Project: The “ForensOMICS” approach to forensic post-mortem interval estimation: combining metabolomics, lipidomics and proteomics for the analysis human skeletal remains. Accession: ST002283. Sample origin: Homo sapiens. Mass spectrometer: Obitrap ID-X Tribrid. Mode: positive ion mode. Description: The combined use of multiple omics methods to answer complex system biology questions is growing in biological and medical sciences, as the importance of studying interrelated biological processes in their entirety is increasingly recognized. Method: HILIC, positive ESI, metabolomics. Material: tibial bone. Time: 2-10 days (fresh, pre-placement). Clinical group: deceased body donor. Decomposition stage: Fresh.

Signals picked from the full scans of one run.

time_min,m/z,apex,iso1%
8.21,758.4981,5.6e4,-
8.22,242.1493,3.7e5,12
8.22,625.9184,7.1e4,-
8.22,669.9446,6.9e4,107
8.22,190.9115,6.8e4,-
8.23,118.0859,3.9e5,-
8.23,409.1831,2.2e5,-
8.23,453.2091,2.0e5,-
8.23,184.9850,9.0e4,-
8.23,368.1693,8.8e4,-
8.23,427.1969,8.8e4,-
8.23,297.1316,7.8e4,-
8.23,327.1057,7.0e4,-
8.23,648.4330,6.2e4,-
8.23,364.1974,5.7e4,-
8.24,247.1282,8.5e4,-
8.25,144.9817,2.2e5,-
8.25,410.2030,1.6e5,19
8.25,414.1979,9.1e4,-
8.25,653.3246,7.7e4,-
8.25,448.1587,7.3e4,-
8.25,258.8987,6.8e4,-
8.25,305.1713,6.5e4,-
8.25,563.4020,6.4e4,-
8.25,452.1538,5.7e4,-
8.26,230.1604,8.4e4,-
8.28,203.1385,2.0e5,12
8.28,481.2398,1.6e5,21
8.28,212.1388,6.7e4,-
8.30,687.4307,7.6e4,-
8.30,352.1975,6.4e4,-
8.31,593.4408,2.4e5,-
8.31,549.4147,1.7e5,-
8.31,313.1975,1.4e5,15
8.31,756.0310,8.4e4,-
8.31,169.0967,6.2e4,-
8.32,659.4800,3.0e5,72
8.32,615.4537,2.7e5,-
8.32,571.4276,2.2e5,60
8.32,704.0078,2.0e5,-
8.32,637.9686,1.9e5,53
8.32,645.4643,1.7e5,71
8.32,114.0910,1.6e5,-
8.32,527.4016,1.6e5,-
8.32,601.4382,1.5e5,-
8.32,770.0468,1.4e5,32
8.32,557.4119,1.3e5,40
8.32,283.1745,1.2e5,-
8.32,623.9528,1.1e5,-
8.32,301.1976,1.1e5,-
8.32,734.0183,1.0e5,-
8.32,329.1449,9.7e4,-
8.32,813.5711,9.5e4,-
8.32,643.4048,8.2e4,26
8.32,948.7174,7.5e4,-
8.32,491.3732,6.1e4,-
8.32,548.7265,6.0e4,-
8.32,712.5067,5.9e4,-
8.32,493.9840,5.8e4,-
8.32,131.1175,2.4e5,-
8.32,141.0767,6.1e4,-
8.33,286.1755,2.2e5,15
8.34,216.1337,1.4e5,-
8.34,791.5581,1.2e5,48
8.34,621.3916,6.6e4,-
8.34,599.3791,5.6e4,-
8.35,242.1606,1.5e5,-
8.36,778.0443,7.2e4,-
8.37,254.1604,1.3e5,-
8.39,637.4669,2.8e5,-
8.39,725.5192,2.5e5,74
8.39,703.5060,2.5e5,42
8.39,432.2797,2.4e5,-
8.39,615.9555,2.3e5,41
8.39,681.9946,2.2e5,-
8.39,579.4250,1.7e5,56
8.39,711.5036,1.5e5,-
8.39,564.3576,1.4e5,-
8.39,709.4440,1.0e5,-
8.39,342.2127,8.5e4,-
8.39,284.2061,8.4e4,-
8.39,777.5428,8.2e4,49
8.39,557.9136,8.1e4,-
8.39,552.3509,7.0e4,87
8.39,814.5753,6.9e4,-
8.39,202.1545,6.8e4,-
8.39,672.3667,6.7e4,-
8.39,992.7430,6.0e4,-
8.39,477.3091,6.0e4,-
8.39,624.4545,5.9e4,-
8.39,627.3086,5.6e4,-
8.39,731.9588,5.4e4,-
8.41,747.5322,2.4e5,71
8.41,593.9424,1.9e5,-
8.41,243.0596,1.6e5,-
8.41,216.1449,1.3e5,-
8.41,857.5973,7.4e4,87
8.41,835.5847,7.3e4,-
8.41,538.0099,6.3e4,-
8.41,578.0773,6.1e4,-
8.41,602.4415,5.7e4,-
8.42,156.0417,6.0e4,-
8.42,563.0675,5.7e4,-
8.43,441.2087,3.9e5,20
8.43,463.1907,2.1e5,23
8.43,271.1757,1.8e5,-
8.43,667.9794,1.1e5,-
8.43,293.1577,7.5e4,-
8.43,535.9007,6.2e4,-
8.43,486.2664,5.8e4,-
8.44,140.0677,1.8e5,-
8.44,176.1388,9.0e4,-
8.44,327.2007,7.4e4,-
8.45,226.1544,1.0e5,-
8.45,130.0858,5.6e4,-
8.46,667.4775,1.5e5,-
8.46,345.2128,8.0e4,-
8.46,400.1824,8.0e4,-
8.46,548.3917,6.2e4,-
8.47,535.3991,9.2e4,-
8.47,665.4180,8.4e4,-
8.47,748.5353,7.9e4,-
8.48,354.2131,1.3e5,-
8.48,493.6494,6.4e4,-
8.48,376.1956,6.0e4,-
8.48,200.1137,5.8e4,-
8.50,344.2275,1.4e5,-
8.50,755.5293,8.9e4,-
8.50,904.6905,7.0e4,-
8.50,508.3246,6.3e4,-
8.50,594.4439,6.1e4,-
8.51,337.1862,8.1e4,-
8.51,426.1980,7.6e4,-
8.51,370.1720,6.4e4,-
8.51,173.4628,5.4e4,-
8.52,512.2457,7.9e4,32
8.53,200.1388,2.3e5,11
8.54,388.2540,2.0e5,22
8.54,733.5166,1.1e5,-
8.54,682.4962,1.1e5,-
8.54,413.2504,9.9e4,-
8.54,712.0053,9.9e4,-
8.54,125.9859,9.7e4,-
8.54,596.3765,6.6e4,63
8.54,753.4702,6.3e4,65
8.54,572.4310,6.2e4,-
8.54,287.1817,5.4e4,-
8.54,687.9323,5.3e4,65
8.55,769.5451,1.6e5,39
8.55,623.4511,1.4e5,-
8.55,549.9164,1.2e5,46
8.55,609.2977,1.1e5,39
8.55,328.2322,9.4e4,-
8.55,505.3889,8.8e4,-
8.55,244.1649,7.9e4,-
8.55,537.6754,6.7e4,-
8.55,401.2615,5.4e4,61
8.56,144.9817,1.7e5,-
8.56,538.2608,1.6e5,-
8.56,513.3860,9.4e4,50
8.56,192.1378,9.2e4,-
8.56,522.9999,7.6e4,-
8.56,631.2795,6.8e4,-
8.56,560.2427,5.7e4,-
8.59,520.3316,1.9e5,-
8.59,345.1439,1.3e5,17
8.59,689.9921,9.2e4,-
8.59,372.2591,7.8e4,-
8.59,483.3758,7.0e4,-
8.59,416.2850,6.5e4,-
8.59,731.4570,6.1e4,-
8.59,775.4830,5.6e4,-
8.60,145.0967,3.0e5,10
8.60,583.2821,1.3e5,23
8.60,601.9399,9.6e4,-
8.60,660.4833,9.4e4,-
8.60,215.1385,7.5e4,-
8.60,313.1973,7.0e4,-
8.60,836.0856,6.7e4,-
8.60,423.2745,6.0e4,44
8.60,285.1913,5.9e4,-
8.62,441.2087,5.9e4,-
8.63,313.1862,1.0e5,-
8.63,130.0859,6.7e4,-
8.63,428.2496,5.7e4,-
8.64,173.4614,1.4e5,-
8.64,537.2654,5.5e4,-
8.65,342.2129,1.2e5,17
8.65,189.1229,1.2e5,-
8.65,364.1952,5.8e4,-
8.66,271.1758,6.5e4,-
8.68,245.1602,2.6e5,10
8.69,385.1715,1.6e5,13
8.69,117.1019,1.1e5,-
8.69,157.0968,6.1e4,-
8.69,284.1234,5.4e4,-
8.69,274.1754,5.3e4,-
8.70,100.0754,8.2e4,-
8.71,241.1540,3.0e5,14
8.71,159.1124,5.8e4,-
